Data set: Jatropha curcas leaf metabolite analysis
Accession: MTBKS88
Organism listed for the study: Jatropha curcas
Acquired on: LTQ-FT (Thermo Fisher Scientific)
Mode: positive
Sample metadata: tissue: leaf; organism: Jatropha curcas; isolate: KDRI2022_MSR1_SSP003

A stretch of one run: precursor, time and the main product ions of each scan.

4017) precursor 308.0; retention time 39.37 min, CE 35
280.0 : 999
244.1 : 894
265.9 : 535
202.0 : 277
245.1 : 120
209.2 : 95
175.0 : 87
208.1 : 81
237.9 : 35
180.2 : 30
216.0 : 23

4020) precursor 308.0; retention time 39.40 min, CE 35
280.1 : 999
244.1 : 872
266.0 : 514
202.1 : 281
245.1 : 141
175.0 : 97
209.2 : 91
208.1 : 72
180.0 : 33
238.0 : 32
216.0 : 24

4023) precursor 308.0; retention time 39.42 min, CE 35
280.0 : 999
244.1 : 862
265.9 : 522
202.0 : 282
245.1 : 137
175.0 : 90
209.1 : 87
208.1 : 65
180.2 : 28
238.0 : 27
216.0 : 25

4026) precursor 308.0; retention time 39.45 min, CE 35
280.0 : 999
244.1 : 846
265.9 : 554
202.1 : 296
245.1 : 120
209.1 : 90
175.0 : 86
208.1 : 81
180.1 : 40
238.0 : 32
223.1 : 24
216.0 : 23

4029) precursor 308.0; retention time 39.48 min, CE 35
280.0 : 999
244.0 : 883
266.0 : 505
202.0 : 287
245.1 : 126
209.1 : 90
175.0 : 87
208.1 : 76
180.1 : 32
238.0 : 29
216.1 : 22

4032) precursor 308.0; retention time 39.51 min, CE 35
280.0 : 999
244.0 : 853
266.0 : 559
202.0 : 290
245.1 : 119
209.2 : 91
175.0 : 83
208.1 : 73
180.1 : 35
238.1 : 31
216.0 : 24

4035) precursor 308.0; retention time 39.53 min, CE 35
280.0 : 999
244.1 : 892
265.9 : 520
202.0 : 324
245.1 : 133
208.1 : 84
175.1 : 84
209.1 : 78
180.1 : 30
223.1 : 26
238.0 : 26
215.9 : 25

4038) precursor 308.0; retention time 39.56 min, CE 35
280.0 : 999
244.0 : 913
266.0 : 541
202.0 : 279
245.2 : 122
209.2 : 103
175.0 : 84
208.1 : 71
180.1 : 30
216.1 : 24
238.0 : 23

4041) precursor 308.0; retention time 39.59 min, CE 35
280.0 : 999
244.1 : 941
265.9 : 560
202.0 : 291
245.0 : 135
175.0 : 93
209.2 : 86
208.1 : 79
180.1 : 33
238.0 : 32
216.0 : 25

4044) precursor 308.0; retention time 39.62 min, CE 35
280.0 : 999
244.0 : 924
266.0 : 568
202.1 : 282
245.1 : 126
209.2 : 96
175.0 : 93
208.1 : 85
238.1 : 43
180.0 : 36
223.1 : 26
216.1 : 21

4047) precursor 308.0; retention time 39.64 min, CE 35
280.0 : 999
244.1 : 897
266.0 : 541
202.1 : 293
245.1 : 121
209.1 : 92
175.0 : 89
208.1 : 76
238.0 : 36
180.1 : 30
223.0 : 22
216.1 : 21

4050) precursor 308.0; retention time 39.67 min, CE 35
280.0 : 999
244.1 : 881
266.0 : 570
202.1 : 293
245.1 : 139
209.2 : 97
175.1 : 90
208.1 : 81
180.1 : 40
238.0 : 33
223.0 : 24
216.1 : 21

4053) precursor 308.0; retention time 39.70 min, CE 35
280.0 : 999
244.0 : 870
265.9 : 555
202.0 : 280
245.1 : 126
175.0 : 95
209.1 : 84
208.1 : 77
180.0 : 35
238.0 : 31

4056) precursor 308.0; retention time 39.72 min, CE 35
280.0 : 999
244.1 : 877
265.9 : 549
202.0 : 295
245.1 : 143
209.1 : 94
175.0 : 87
208.1 : 74
180.1 : 35
238.0 : 32
216.0 : 26
223.1 : 24

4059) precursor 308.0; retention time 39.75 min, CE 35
280.0 : 999
244.0 : 852
265.9 : 486
202.1 : 276
245.1 : 118
175.0 : 93
209.1 : 77
208.1 : 68
180.0 : 30
238.0 : 27
223.0 : 26
216.1 : 21

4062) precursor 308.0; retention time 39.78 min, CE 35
280.0 : 999
244.1 : 878
265.9 : 525
202.0 : 295
245.1 : 124
209.1 : 88
208.1 : 85
175.1 : 82
180.1 : 37
237.9 : 27
223.0 : 27
216.1 : 24

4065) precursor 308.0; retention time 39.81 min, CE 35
280.0 : 999
244.1 : 873
265.9 : 549
202.0 : 284
245.0 : 130
209.1 : 96
175.0 : 82
208.1 : 74
180.0 : 34
238.0 : 32
216.1 : 23

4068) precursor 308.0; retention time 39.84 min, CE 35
280.1 : 999
244.1 : 891
266.0 : 559
202.0 : 281
245.1 : 122
209.2 : 94
175.1 : 84
208.1 : 71
180.1 : 32
238.0 : 28
223.1 : 26
216.1 : 25

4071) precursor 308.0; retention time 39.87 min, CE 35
280.0 : 999
244.0 : 875
266.0 : 583
202.0 : 279
245.1 : 122
209.1 : 91
175.1 : 79
208.1 : 75
180.1 : 34
238.1 : 27
223.0 : 22

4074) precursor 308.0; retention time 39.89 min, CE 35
280.0 : 999
244.1 : 878
266.0 : 521
202.0 : 273
245.1 : 118
175.0 : 93
209.1 : 79
208.1 : 66
180.1 : 28
238.1 : 23
216.1 : 22
223.0 : 20

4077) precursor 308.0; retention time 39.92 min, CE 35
280.0 : 999
244.0 : 815
266.0 : 502
202.0 : 265
245.1 : 115
209.2 : 82
175.1 : 77
208.1 : 71
237.9 : 33
180.1 : 32
216.2 : 21

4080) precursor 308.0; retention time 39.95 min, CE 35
280.0 : 999
244.1 : 862
266.0 : 513
202.0 : 279
245.1 : 109
175.0 : 82
209.1 : 81
208.1 : 75
180.1 : 33
238.0 : 26
216.1 : 24

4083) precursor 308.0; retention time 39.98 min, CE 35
280.0 : 999
244.0 : 881
265.9 : 526
202.0 : 284
245.0 : 118
175.1 : 94
209.1 : 93
208.1 : 75
238.1 : 31
180.0 : 31
216.1 : 30
223.0 : 23

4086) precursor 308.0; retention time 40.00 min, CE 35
280.0 : 999
244.1 : 946
265.9 : 551
202.1 : 299
245.0 : 137
209.2 : 95
175.1 : 90
208.0 : 65
238.1 : 33
180.1 : 32
223.0 : 24
216.1 : 23

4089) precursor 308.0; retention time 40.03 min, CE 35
280.0 : 999
244.0 : 947
266.0 : 538
202.1 : 285
245.1 : 118
209.1 : 96
175.0 : 93
208.1 : 76
180.1 : 32
238.0 : 29
216.0 : 28
223.0 : 22

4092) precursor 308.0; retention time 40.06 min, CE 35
280.0 : 999
244.1 : 892
266.0 : 541
202.0 : 309
245.2 : 135
209.1 : 96
174.9 : 90
208.1 : 82
238.0 : 32
180.1 : 30
216.1 : 22

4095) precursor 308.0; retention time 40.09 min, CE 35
280.0 : 999
244.1 : 895
265.9 : 526
202.0 : 289
245.1 : 130
209.1 : 89
175.1 : 79
208.1 : 76
180.2 : 31
238.0 : 24
223.1 : 23

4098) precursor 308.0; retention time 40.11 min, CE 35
280.0 : 999
244.1 : 916
265.9 : 570
202.0 : 278
245.1 : 124
209.1 : 86
175.0 : 85
208.1 : 80
180.1 : 34
238.0 : 33
216.0 : 22

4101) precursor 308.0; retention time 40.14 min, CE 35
280.0 : 999
244.1 : 852
265.9 : 525
202.0 : 275
245.1 : 132
208.1 : 87
209.1 : 80
175.0 : 76
180.1 : 36
216.0 : 34
238.0 : 27
223.1 : 24

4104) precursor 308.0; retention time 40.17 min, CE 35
280.0 : 999
244.0 : 884
266.0 : 540
202.0 : 284
245.1 : 129
209.1 : 101
175.1 : 93
208.1 : 74
238.0 : 32
180.0 : 32
223.0 : 27
216.1 : 24

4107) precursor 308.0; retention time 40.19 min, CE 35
280.0 : 999
244.1 : 905
265.9 : 558
202.0 : 292
245.1 : 122
209.1 : 101
175.1 : 89
208.1 : 79
180.1 : 34
238.0 : 31
223.1 : 27
216.0 : 20

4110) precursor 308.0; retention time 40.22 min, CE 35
280.0 : 999
244.0 : 845
266.0 : 513
202.0 : 277
245.1 : 111
209.1 : 91
175.0 : 84
208.1 : 77
180.0 : 33
238.1 : 31
216.1 : 23
223.1 : 21

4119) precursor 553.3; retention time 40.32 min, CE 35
483.3 : 999
391.3 : 232
455.2 : 143
535.3 : 142
259.1 : 83
387.2 : 75
484.2 : 73
331.2 : 60
441.3 : 43
415.3 : 36
373.2 : 33
203.2 : 32
457.2 : 31
401.1 : 29

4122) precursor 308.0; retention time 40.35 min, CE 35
280.0 : 999
244.1 : 927
265.9 : 520
202.0 : 292
245.1 : 117
209.2 : 89
175.0 : 83
208.1 : 75
238.0 : 27
180.1 : 27
216.1 : 25
222.9 : 24

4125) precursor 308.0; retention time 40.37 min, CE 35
280.0 : 999
244.0 : 859
266.0 : 498
202.1 : 286
245.1 : 126
209.1 : 99
175.0 : 86
208.1 : 69
237.9 : 34
180.1 : 33
223.1 : 24
216.2 : 21

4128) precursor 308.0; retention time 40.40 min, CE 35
280.0 : 999
244.1 : 871
265.9 : 536
202.0 : 277
245.1 : 119
209.1 : 94
175.0 : 85
208.1 : 79
238.0 : 36
180.1 : 34
216.0 : 23

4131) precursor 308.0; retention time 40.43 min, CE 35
280.0 : 999
244.1 : 905
265.9 : 529
202.0 : 290
245.1 : 117
209.1 : 93
175.1 : 90
208.1 : 75
238.0 : 32
180.1 : 30
223.1 : 28

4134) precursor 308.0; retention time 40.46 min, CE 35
280.0 : 999
244.1 : 880
265.9 : 567
202.0 : 283
245.1 : 128
209.1 : 99
175.0 : 85
208.1 : 80
180.0 : 39
238.0 : 29
223.0 : 23
216.1 : 21

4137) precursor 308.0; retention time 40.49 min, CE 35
280.0 : 999
244.0 : 917
265.9 : 515
202.0 : 271
245.1 : 123
209.1 : 93
175.0 : 88
208.1 : 78
180.1 : 33
238.0 : 28
223.0 : 21
216.1 : 21

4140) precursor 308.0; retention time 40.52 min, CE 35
280.0 : 999
244.1 : 887
266.0 : 524
202.1 : 292
245.1 : 131
209.1 : 95
175.1 : 89
208.1 : 85
180.1 : 41
238.0 : 25
216.1 : 22

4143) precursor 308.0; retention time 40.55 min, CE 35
280.0 : 999
244.0 : 871
265.9 : 538
202.0 : 278
245.0 : 128
209.1 : 103
175.0 : 79
208.1 : 75
180.1 : 37
238.1 : 28
216.1 : 20

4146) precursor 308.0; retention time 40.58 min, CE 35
280.0 : 999
244.1 : 894
266.0 : 526
202.0 : 283
245.1 : 132
175.0 : 94
209.2 : 88
208.1 : 80
180.1 : 37
238.1 : 30
216.1 : 25
223.0 : 22

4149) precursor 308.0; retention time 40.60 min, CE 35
280.0 : 999
244.1 : 899
265.9 : 559
202.1 : 290
245.1 : 134
209.1 : 91
208.1 : 86
175.0 : 85
180.1 : 30
238.1 : 29
216.1 : 26

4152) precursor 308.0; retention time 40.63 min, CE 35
280.1 : 999
244.0 : 901
266.0 : 531
202.1 : 303
245.0 : 132
209.2 : 94
175.0 : 93
208.1 : 79
180.2 : 34
238.1 : 29
216.2 : 22

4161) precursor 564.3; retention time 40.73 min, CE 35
535.0 : 999
269.2 : 864
349.3 : 850
552.9 : 581
351.4 : 422
462.8 : 357
543.4 : 257
398.3 : 252
477.2 : 250
536.0 : 245
511.2 : 238
452.9 : 219
546.6 : 200
495.4 : 190

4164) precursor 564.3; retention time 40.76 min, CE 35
534.9 : 999
542.9 : 434
433.2 : 259
349.2 : 197
511.3 : 162
401.3 : 154
335.4 : 143
423.9 : 134
520.1 : 118
291.2 : 112
530.1 : 111
546.2 : 110
535.7 : 105
496.6 : 101

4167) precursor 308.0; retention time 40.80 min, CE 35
280.0 : 999
244.0 : 873
266.0 : 530
202.1 : 293
245.1 : 116
175.0 : 87
209.2 : 84
208.1 : 83
180.1 : 37
238.0 : 36
216.1 : 26

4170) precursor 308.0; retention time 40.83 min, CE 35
280.0 : 999
244.1 : 910
265.9 : 552
202.0 : 277
245.1 : 125
208.1 : 96
175.0 : 96
209.2 : 88
237.9 : 34
180.2 : 32
223.1 : 25
216.2 : 21

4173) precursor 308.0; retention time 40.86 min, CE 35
280.0 : 999
244.0 : 931
266.0 : 555
202.0 : 262
245.1 : 117
209.2 : 85
175.0 : 82
208.1 : 77
180.2 : 35
238.0 : 33
216.1 : 22
223.0 : 20

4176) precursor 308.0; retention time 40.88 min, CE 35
280.0 : 999
244.1 : 894
265.9 : 566
202.0 : 300
245.1 : 131
175.1 : 91
208.1 : 84
209.1 : 83
238.1 : 30
216.0 : 26
180.2 : 26
223.0 : 25

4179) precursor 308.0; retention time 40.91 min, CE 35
280.0 : 999
244.1 : 865
266.0 : 518
202.0 : 299
245.1 : 126
209.1 : 96
175.0 : 93
208.1 : 73
180.1 : 43
238.0 : 27
223.0 : 25

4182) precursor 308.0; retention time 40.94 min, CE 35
280.0 : 999
244.1 : 871
265.9 : 485
202.0 : 279
245.1 : 130
175.0 : 87
209.2 : 85
208.1 : 83
180.1 : 35
238.0 : 27
223.1 : 23

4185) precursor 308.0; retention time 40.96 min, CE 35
280.0 : 999
244.1 : 896
265.9 : 540
202.0 : 270
245.1 : 119
209.1 : 99
174.9 : 88
208.1 : 85
180.1 : 33
238.1 : 30
223.1 : 26
216.1 : 21

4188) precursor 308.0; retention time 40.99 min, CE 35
280.0 : 999
244.1 : 889
266.0 : 505
202.0 : 283
245.1 : 118
175.0 : 92
209.1 : 88
208.1 : 78
180.1 : 33
216.1 : 27
238.0 : 24
223.1 : 23

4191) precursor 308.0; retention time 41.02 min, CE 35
280.0 : 999
244.0 : 889
266.0 : 514
202.0 : 288
245.1 : 127
209.2 : 96
175.0 : 89
208.1 : 75
180.2 : 35
238.1 : 30
223.1 : 24

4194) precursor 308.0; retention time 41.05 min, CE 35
280.0 : 999
244.1 : 874
265.9 : 536
202.0 : 269
245.1 : 135
209.1 : 94
208.1 : 86
175.0 : 77
180.1 : 36
238.0 : 28
216.0 : 27
222.9 : 25

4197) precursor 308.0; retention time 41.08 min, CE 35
280.0 : 999
244.1 : 892
266.0 : 541
202.0 : 287
245.1 : 134
209.2 : 94
175.0 : 87
208.1 : 66
180.1 : 35
238.0 : 28

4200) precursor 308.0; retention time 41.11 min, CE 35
280.0 : 999
244.0 : 845
266.0 : 507
202.0 : 298
245.1 : 122
209.1 : 92
175.1 : 81
208.1 : 67
180.1 : 34
222.9 : 25
238.1 : 25
216.1 : 24

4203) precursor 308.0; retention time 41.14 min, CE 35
280.0 : 999
244.1 : 844
265.9 : 524
202.1 : 279
245.1 : 125
209.2 : 92
175.0 : 73
208.1 : 65
180.0 : 30
238.1 : 28
216.1 : 24
223.0 : 22

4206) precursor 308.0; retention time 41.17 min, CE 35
280.0 : 999
244.0 : 957
265.9 : 567
202.1 : 285
245.0 : 134
209.1 : 95
175.0 : 89
208.1 : 76
180.1 : 35
238.0 : 34
223.0 : 27
216.0 : 24

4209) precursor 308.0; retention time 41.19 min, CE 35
280.0 : 999
244.0 : 916
266.0 : 561
202.1 : 287
245.0 : 120
209.1 : 90
175.1 : 81
208.0 : 79
180.2 : 37
238.0 : 28
223.0 : 22
216.1 : 21

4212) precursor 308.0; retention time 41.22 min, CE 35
280.0 : 999
244.1 : 868
265.9 : 555
202.0 : 289
245.1 : 123
209.1 : 91
175.0 : 88
208.1 : 70
180.0 : 33
238.1 : 31
216.0 : 26
223.0 : 21

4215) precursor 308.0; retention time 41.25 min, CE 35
280.0 : 999
244.1 : 890
265.9 : 525
202.0 : 273
245.0 : 131
209.1 : 103
208.1 : 84
174.9 : 82
180.1 : 39
237.9 : 32
216.0 : 23
223.0 : 22

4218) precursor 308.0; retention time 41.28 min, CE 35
280.0 : 999
244.1 : 876
265.9 : 547
202.0 : 276
245.1 : 117
209.2 : 96
175.0 : 89
208.1 : 71
180.1 : 32
238.0 : 27
216.1 : 21

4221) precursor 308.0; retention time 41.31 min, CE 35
280.0 : 999
244.1 : 859
266.0 : 536
202.0 : 291
245.1 : 110
209.1 : 86
175.0 : 85
208.1 : 78
180.2 : 37
238.0 : 28
216.0 : 24
222.9 : 23

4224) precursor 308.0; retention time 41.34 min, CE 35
280.0 : 999
244.1 : 881
266.0 : 557
202.0 : 278
245.1 : 129
175.1 : 93
209.2 : 82
208.1 : 79
180.1 : 32
238.1 : 29
216.1 : 27
223.0 : 25

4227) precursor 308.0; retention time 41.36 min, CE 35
280.0 : 999
244.1 : 909
266.0 : 529
202.0 : 282
245.1 : 121
209.1 : 92
175.1 : 82
208.1 : 78
180.1 : 30
237.9 : 27
216.2 : 24
222.9 : 23

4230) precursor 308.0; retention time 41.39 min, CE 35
280.0 : 999
244.0 : 881
266.0 : 553
202.0 : 273
245.1 : 121
209.2 : 102
175.0 : 94
208.1 : 73
180.1 : 35
238.0 : 30
216.0 : 28
223.0 : 24

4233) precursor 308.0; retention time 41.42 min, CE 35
280.0 : 999
244.1 : 868
265.9 : 515
202.0 : 281
245.1 : 111
209.2 : 88
175.1 : 84
208.1 : 75
180.1 : 39
238.0 : 24
223.1 : 23

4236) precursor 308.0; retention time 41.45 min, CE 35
280.0 : 999
244.1 : 897
265.9 : 523
202.0 : 281
245.1 : 130
209.2 : 104
175.1 : 93
208.1 : 67
180.1 : 40
238.0 : 30
216.0 : 23
223.0 : 21

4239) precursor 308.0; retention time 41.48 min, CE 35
280.0 : 999
244.1 : 905
266.0 : 532
202.1 : 289
245.0 : 123
209.2 : 96
175.0 : 90
208.1 : 71
180.1 : 37
238.0 : 26
216.1 : 22
223.1 : 20

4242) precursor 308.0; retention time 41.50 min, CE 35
280.0 : 999
244.0 : 860
266.0 : 567
202.1 : 294
245.0 : 121
209.1 : 91
175.0 : 85
208.1 : 85
180.1 : 29
238.1 : 26
216.1 : 23
223.0 : 22

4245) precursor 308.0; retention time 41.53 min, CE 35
280.0 : 999
244.1 : 936
265.9 : 553
202.0 : 266
245.1 : 132
209.1 : 88
208.1 : 85
175.0 : 80
180.1 : 29
216.0 : 28
223.0 : 27
237.9 : 26

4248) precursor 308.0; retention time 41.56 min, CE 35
280.0 : 999
244.1 : 852
266.0 : 533
202.1 : 286
245.1 : 126
209.1 : 94
175.1 : 92
208.1 : 72
180.1 : 43
238.1 : 33
275.2 : 29
216.0 : 24
223.0 : 21

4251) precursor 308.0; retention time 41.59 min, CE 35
280.0 : 999
244.1 : 889
266.0 : 537
202.0 : 266
245.2 : 124
209.2 : 97
175.0 : 82
208.1 : 71
275.2 : 37
238.0 : 33
180.1 : 30
223.0 : 25
216.1 : 24

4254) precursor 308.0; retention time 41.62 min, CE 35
280.0 : 999
244.0 : 860
266.0 : 521
202.0 : 279
245.1 : 113
175.0 : 97
209.2 : 95
208.1 : 76
238.0 : 31
180.1 : 30
216.0 : 25
223.1 : 23
275.3 : 21

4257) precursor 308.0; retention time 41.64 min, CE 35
280.0 : 999
244.1 : 860
266.0 : 548
202.0 : 272
245.1 : 133
209.2 : 89
175.1 : 89
208.1 : 73
180.1 : 35
238.0 : 30
275.2 : 25
216.1 : 23

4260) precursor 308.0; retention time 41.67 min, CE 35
280.0 : 999
244.1 : 858
266.0 : 538
202.0 : 293
245.1 : 138
175.1 : 90
209.1 : 88
208.1 : 78
237.9 : 31
180.1 : 28
216.1 : 24

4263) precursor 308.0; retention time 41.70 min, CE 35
280.0 : 999
244.0 : 876
266.0 : 528
202.0 : 268
245.1 : 128
209.1 : 82
175.0 : 81
208.1 : 71
180.1 : 33
238.0 : 30
223.1 : 22

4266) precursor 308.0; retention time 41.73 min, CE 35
280.0 : 999
244.0 : 892
266.0 : 534
202.0 : 295
245.1 : 130
209.1 : 97
175.0 : 81
208.1 : 77
238.0 : 33
180.1 : 30
216.1 : 22
223.0 : 22

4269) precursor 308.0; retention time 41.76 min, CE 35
280.0 : 999
244.1 : 881
265.9 : 510
202.0 : 288
245.1 : 127
209.1 : 97
175.0 : 92
208.1 : 77
180.1 : 29
238.0 : 27
223.0 : 20

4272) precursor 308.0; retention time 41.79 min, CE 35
280.0 : 999
244.1 : 918
266.0 : 525
202.1 : 303
245.0 : 130
209.1 : 103
175.0 : 81
208.1 : 79
180.1 : 39
238.1 : 32
223.0 : 22
216.1 : 22
275.2 : 20

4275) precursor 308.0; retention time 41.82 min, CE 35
280.0 : 999
244.1 : 887
266.0 : 541
202.0 : 284
245.1 : 130
209.1 : 96
175.0 : 87
208.1 : 81
180.1 : 35
275.3 : 33
238.1 : 27
216.1 : 25
223.1 : 25

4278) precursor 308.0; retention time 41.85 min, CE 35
280.0 : 999
244.0 : 912
266.0 : 574
202.0 : 303
245.1 : 122
209.2 : 90
208.1 : 76
175.0 : 75
180.1 : 35
275.2 : 32
238.1 : 27
223.0 : 22

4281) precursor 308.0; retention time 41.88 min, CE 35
280.0 : 999
244.1 : 882
265.9 : 521
202.1 : 285
245.1 : 117
209.1 : 88
175.1 : 87
208.1 : 75
180.2 : 29
275.2 : 29
238.0 : 27
216.0 : 24

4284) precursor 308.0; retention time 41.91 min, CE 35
280.0 : 999
244.1 : 877
265.9 : 559
202.0 : 284
245.1 : 124
209.2 : 94
175.1 : 93
208.1 : 69
238.1 : 35
180.1 : 34
216.0 : 25
275.2 : 21
223.1 : 20

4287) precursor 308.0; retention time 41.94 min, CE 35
280.0 : 999
244.0 : 895
265.9 : 525
202.0 : 264
245.1 : 114
209.2 : 86
175.0 : 85
208.1 : 74
180.1 : 33
238.0 : 29
216.1 : 23

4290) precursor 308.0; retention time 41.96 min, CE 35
280.0 : 999
244.0 : 877
266.0 : 528
202.0 : 275
245.1 : 116
209.2 : 91
208.0 : 82
175.0 : 79
238.0 : 33
180.1 : 29
216.0 : 26
223.0 : 21

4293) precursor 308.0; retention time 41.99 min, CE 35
280.0 : 999
244.1 : 922
266.0 : 514
202.0 : 312
245.1 : 128
209.1 : 98
175.1 : 82
208.1 : 75
238.1 : 34
180.2 : 34
223.0 : 22

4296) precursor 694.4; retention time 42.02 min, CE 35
497.3 : 999
353.3 : 722
659.2 : 601
514.9 : 331
676.6 : 324
335.3 : 234
514.2 : 141
261.3 : 137
662.2 : 136
552.3 : 87
656.1 : 77
413.3 : 65
595.6 : 62
635.5 : 59

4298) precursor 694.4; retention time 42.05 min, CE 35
497.2 : 999
659.4 : 776
514.8 : 735
353.2 : 544
676.2 : 205
261.1 : 179
656.4 : 156
609.2 : 133
335.4 : 131
479.4 : 92
637.5 : 92
672.1 : 92
375.5 : 86
356.7 : 80
